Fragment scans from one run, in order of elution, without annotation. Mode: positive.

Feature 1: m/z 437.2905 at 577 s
#Mass	int %
156.0428	69
184.8858	82
193.1977	62
232.0981	67
287.9968	66
315.9023	67
393.7908	77
398.1428	70
434.3044	100
434.8105	64

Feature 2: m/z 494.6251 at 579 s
#Mass	int %
155.1717	72
226.9506	100
242.2864	59
283.1177	57
288.9247	58
323.1058	61
362.9211	71
423.8104	61
459.4168	57
492.2646	94

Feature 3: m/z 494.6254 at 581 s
#Mass	int %
129.9893	34
167.1420	42
226.9487	100
270.2719	41
271.3177	46
289.9325	41
362.9249	65
425.3035	44
489.8046	34
492.2961	34

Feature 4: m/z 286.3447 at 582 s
#Mass	int %
126.9623	53
220.1273	56
234.9026	50
261.9167	60
284.2883	100
284.3333	58

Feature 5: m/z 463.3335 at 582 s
#Mass	int %
158.9629	61
226.9465	69
240.1595	64
256.9676	75
263.0709	93
345.7836	63
375.6664	61
393.2065	100
446.8914	68
461.3594	69

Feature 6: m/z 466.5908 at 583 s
#Mass	int %
95.0867	44
130.0098	36
242.2920	46
332.8222	31
365.1417	42
373.2132	34
463.2740	100
463.3024	69
464.3015	51
464.7875	39

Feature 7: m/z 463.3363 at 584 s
#Mass	int %
120.9933	76
186.0870	51
226.9495	100
242.2796	64
336.0503	65
383.3031	78
393.2135	55
395.9314	58
453.3001	69
460.2710	54

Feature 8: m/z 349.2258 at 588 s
#Mass	int %
142.1193	38
151.1037	36
189.0112	37
214.0054	40
235.9589	39
282.8269	47
310.1081	45
333.3015	44
347.1578	100
347.3133	37

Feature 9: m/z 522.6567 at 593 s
#Mass	int %
95.0850	36
184.8928	38
200.9577	47
288.9178	35
355.1951	44
387.0262	40
388.8504	43
395.1410	36
519.3417	46
520.5825	100

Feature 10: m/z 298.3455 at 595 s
#Mass	int %
116.1077	78
159.0811	69
184.0759	85
184.8895	68
231.0939	75
255.1529	100
258.2552	78
260.0910	85
283.1821	69
291.7252	68

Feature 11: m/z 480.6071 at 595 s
#Mass	int %
226.9529	100
242.2870	79
256.2540	68
272.2326	84
313.1547	74
347.9004	70
441.3034	93
460.2891	81
466.2299	72
474.7984	96

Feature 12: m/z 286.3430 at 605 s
#Mass	int %
173.0968	17
178.7824	14
215.0556	15
220.9319	16
222.9033	15
230.1695	18
237.9941	18
244.0121	21
284.2960	100
284.3354	26

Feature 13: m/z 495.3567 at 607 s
#Mass	int %
158.9615	24
226.9522	100
283.1767	16
384.2369	13
395.2408	13
437.2202	12
452.4849	15
455.1263	16
492.5525	21
493.5500	12

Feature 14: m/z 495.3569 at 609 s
#Mass	int %
158.9612	26
226.9501	100
227.9503	12
257.8344	12
270.3163	12
357.1493	16
362.9204	15
430.9150	17
492.3083	15
492.5448	20

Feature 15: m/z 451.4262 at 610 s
#Mass	int %
129.9858	40
158.9666	47
226.9530	57
247.1973	43
256.2682	49
279.1232	40
383.1503	40
385.1708	37
413.2662	100
419.7491	52

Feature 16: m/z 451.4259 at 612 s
#Mass	int %
121.0645	46
228.2361	47
296.9440	45
316.9754	44
384.1994	45
413.2632	100
414.2700	46
434.3676	45
448.2722	50
448.7653	57

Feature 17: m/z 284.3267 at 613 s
#Mass	int %
115.9521	71
155.1809	66
172.9931	56
208.1730	58
222.1298	69
242.0528	70
244.8909	75
260.0769	58
261.8933	97
266.2865	100

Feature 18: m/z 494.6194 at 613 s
#Mass	int %
158.9669	52
171.0616	29
184.8908	43
226.9486	100
266.1584	28
290.8002	32
294.9448	29
455.1347	37
492.3143	32
492.5447	49

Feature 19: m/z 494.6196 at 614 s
#Mass	int %
226.9512	71
231.0744	33
270.3138	100
362.9244	82
369.1488	32
438.2628	46
455.1154	41
491.2129	32
492.2930	39
492.5475	89

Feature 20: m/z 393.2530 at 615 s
#Mass	int %
149.0257	98
167.0343	84
184.8908	69
194.8355	92
226.9539	49
258.1164	100
318.3232	90
335.2149	71
358.2494	100

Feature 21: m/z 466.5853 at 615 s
#Mass	int %
182.9046	61
252.8775	69
265.9584	86
427.2676	92
463.1874	56
463.2797	100
463.3759	76
463.7809	85
464.2798	73
464.8035	86

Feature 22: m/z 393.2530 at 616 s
#Mass	int %
149.0233	76
151.0245	100
167.0459	76
171.1319	73
174.9696	76
323.0916	81
327.2256	79
349.2815	73
390.1790	70
391.1859	63

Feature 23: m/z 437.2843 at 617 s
#Mass	int %
184.8871	45
202.0824	28
227.2007	26
239.1610	27
300.1559	30
421.2942	36
430.2720	29
434.2961	100
435.2262	65
435.2962	38

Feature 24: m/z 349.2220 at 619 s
#Mass	int %
140.1067	32
184.8882	32
225.1506	28
313.8619	43
331.2555	35
347.1391	21
347.1636	100
347.1975	26

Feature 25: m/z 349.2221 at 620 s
#Mass	int %
129.9861	61
211.0282	94
213.9203	65
320.9134	64
331.2517	67
333.1342	62
335.1641	77
347.1328	61
347.1639	100
347.2983	76

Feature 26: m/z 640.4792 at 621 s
#Mass	int %
169.0866	61
226.9534	80
255.2280	56
283.2650	88
368.3962	62
420.8708	56
495.2862	57
507.7914	59
569.3032	100
572.3660	57

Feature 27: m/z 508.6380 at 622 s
#Mass	int %
184.1068	74
213.1407	92
222.0466	74
238.9049	62
256.3079	100
276.1557	76
306.8928	67
363.7924	68
427.2879	75
471.8401	75

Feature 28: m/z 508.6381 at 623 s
#Mass	int %
155.0641	45
158.9641	57
166.0158	41
171.1368	42
291.2308	41
327.2177	47
370.8747	48
421.2223	41
440.2308	41
441.3001	100

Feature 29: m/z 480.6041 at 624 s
#Mass	int %
184.8916	51
210.1152	68
228.2663	100
242.2784	76
270.3200	46
344.9429	72
411.1772	46
437.9956	53
441.2922	100
477.3077	58

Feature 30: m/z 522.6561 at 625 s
#Mass	int %
128.0802	31
151.0805	38
185.8849	31
226.9495	36
235.1180	33
486.2827	30
506.3116	34
520.3220	39
520.5776	100
520.6332	29

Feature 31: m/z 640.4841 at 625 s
#Mass	int %
159.9970	71
225.1172	74
226.9527	78
288.9294	66
364.1983	62
553.3139	100
569.3224	68
570.3137	78
603.4069	60
638.6756	75

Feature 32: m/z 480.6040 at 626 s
#Mass	int %
217.1392	89
223.2012	74
256.9661	83
257.3030	73
312.1604	71
344.1337	74
389.2272	73
397.1547	86
441.2970	77
460.2743	100

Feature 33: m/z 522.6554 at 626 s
#Mass	int %
210.0458	49
218.9258	39
252.2665	34
298.3201	33
320.8697	58
399.2475	42
485.2998	37
508.5346	33
520.3376	54
520.5844	100

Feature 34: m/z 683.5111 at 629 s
#Mass	int %
135.0040	81
155.0338	92
158.9635	89
226.9536	100
362.9221	79
392.4168	77
430.9219	77
526.8434	77
566.8961	77
597.4022	84

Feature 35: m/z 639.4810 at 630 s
#Mass	int %
97.0063	38
226.9507	42
241.9064	39
283.2660	38
403.2332	37
430.9078	41
449.2612	38
531.7750	42
539.3231	44
569.3080	100

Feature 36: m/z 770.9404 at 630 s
#Mass	int %
158.9645	87
226.9516	100
294.9361	22
362.9296	22
363.9404	16
430.9126	29
498.9012	40
566.8885	22
634.8727	17
769.4257	17

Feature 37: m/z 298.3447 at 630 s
#Mass	int %
158.1919	47
162.0446	53
184.8889	100
192.8704	50
202.8942	50
203.0501	51
215.8885	51
296.1650	54
296.2986	51

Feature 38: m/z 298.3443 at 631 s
#Mass	int %
160.9723	79
165.1141	100
167.1430	81
184.8933	94
280.1509	96
283.1752	73
289.9072	71
296.2986	67

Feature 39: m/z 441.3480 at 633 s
#Mass	int %
148.0016	32
158.9686	39
279.0458	29
288.9217	30
317.0483	31
399.2426	30
410.7482	32
438.2386	100
438.5025	30
439.2755	51

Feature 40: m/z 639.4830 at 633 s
#Mass	int %
158.9640	100
183.1003	57
213.1049	80
216.9217	68
226.9428	65
265.9655	57
300.9684	57
303.1266	65
595.8663	59
637.4631	62

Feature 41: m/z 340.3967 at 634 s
#Mass	int %
88.0780	49
187.0636	47
204.9855	35
271.1342	39
275.2358	38
291.8889	37
296.1474	39
301.0787	34
325.2463	37
327.2087	100

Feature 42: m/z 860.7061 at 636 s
#Mass	int %
226.9503	12
252.8758	9
314.9710	7
379.9103	7
430.9128	13
441.2968	100
442.2998	52
443.3007	18
522.5928	13
523.5997	9

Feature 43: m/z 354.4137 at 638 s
#Mass	int %
133.0870	14
161.8113	12
220.9437	13
226.9473	33
283.3203	12
284.1784	12
284.2941	100
285.2939	35
301.2962	14
352.3469	14

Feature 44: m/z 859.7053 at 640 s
#Mass	int %
90.0386	2
226.9498	5
315.1528	5
320.8696	3
441.2974	100
442.3008	36
443.3011	7
444.3072	3
459.3180	2

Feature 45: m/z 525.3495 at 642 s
#Mass	int %
108.0802	19
184.8887	14
320.8637	10
325.1030	9
350.1911	9
388.8504	11
518.8434	10
522.3123	10
522.5919	100
523.5986	32

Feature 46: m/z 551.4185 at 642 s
#Mass	int %
186.0850	80
199.0903	86
247.1336	98
257.1279	88
332.9541	88
344.8712	91
415.1479	98
481.2555	86
528.1271	100
540.3206	80

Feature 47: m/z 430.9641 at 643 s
#Mass	int %
158.9622	29
219.1252	9
226.9522	100
227.9521	6
294.9414	7
320.8599	9
362.9201	7
415.2577	7
429.2783	9
429.3240	9

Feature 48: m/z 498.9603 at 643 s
#Mass	int %
158.9634	13
222.1699	7
226.9510	100
227.9566	8
228.9693	8
320.8636	13
362.9265	17
495.5619	12
496.3286	8
496.5670	9

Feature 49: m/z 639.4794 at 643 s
#Mass	int %
195.1066	61
197.9746	60
200.1281	77
226.9502	100
371.2333	57
430.9149	69
569.3171	88
570.3124	98
587.3513	57
637.3138	81

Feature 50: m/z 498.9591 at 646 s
#Mass	int %
158.9644	20
226.9520	100
294.9378	16
348.3391	8
362.9280	10
442.3072	13
495.5572	10
496.2831	9
496.5769	21
497.2552	10

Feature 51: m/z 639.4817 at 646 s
#Mass	int %
158.9670	55
183.1001	49
230.0065	51
283.2631	100
339.0423	42
362.9255	50
430.9065	48
493.1994	46
606.8958	48
636.4172	47

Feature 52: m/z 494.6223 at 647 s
#Mass	int %
155.1925	21
158.9646	19
226.9522	100
270.9772	19
294.9484	23
362.9283	57
395.7234	18
447.9078	21
491.2602	20
492.5551	22

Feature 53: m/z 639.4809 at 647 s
#Mass	int %
129.9945	56
226.9507	75
250.9591	48
362.9228	55
417.3080	47
430.9050	58
569.3224	100
570.3321	71
599.3349	51
636.4604	50

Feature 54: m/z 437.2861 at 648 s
#Mass	int %
165.0193	57
184.8877	96
226.1268	65
239.1500	58
304.9796	63
350.1953	67
371.1696	100
399.2466	56
418.2598	61
435.2668	56

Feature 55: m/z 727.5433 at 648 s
#Mass	int %
149.0979	32
226.9541	55
227.9548	33
252.8754	78
424.8995	32
453.7811	33
524.8287	45
592.8098	32
685.4410	100
686.4476	40

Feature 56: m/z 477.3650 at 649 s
#Mass	int %
99.1187	91
107.9639	86
131.0745	97
172.0695	80
286.9227	94
324.9599	80
435.1294	100
474.2967	88
475.1878	85
475.3063	82

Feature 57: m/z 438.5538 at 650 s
#Mass	int %
171.0035	96
187.0583	81
199.8160	94
216.9276	66
223.1680	67
271.0754	69
336.1065	69
371.1550	100
372.8306	72
406.2074	70

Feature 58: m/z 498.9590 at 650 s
#Mass	int %
158.9652	22
175.0135	9
226.9520	100
294.9367	12
362.9253	8
411.2000	7
495.2924	7
495.5660	8
497.2789	9
497.3177	9

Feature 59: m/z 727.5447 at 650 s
#Mass	int %
184.8914	75
226.9534	46
252.8826	53
320.8588	88
430.9153	66
453.9592	58
592.8196	75
685.4319	100
686.4395	59
725.3083	50

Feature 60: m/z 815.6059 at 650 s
#Mass	int %
200.9501	33
226.9520	100
227.9499	25
268.9630	26
336.9254	38
465.2390	28
587.1448	27
671.4036	25
700.9538	29
812.6469	26

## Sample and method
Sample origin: Cyanobacteria
MS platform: maXis
Study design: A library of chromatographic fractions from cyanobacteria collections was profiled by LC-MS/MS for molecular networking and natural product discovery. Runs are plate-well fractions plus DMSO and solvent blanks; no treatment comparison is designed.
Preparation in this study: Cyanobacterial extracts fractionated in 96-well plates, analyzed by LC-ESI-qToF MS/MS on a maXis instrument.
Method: LC-ESI-qToF MS/MS, maXis
Data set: Cyanobacteria
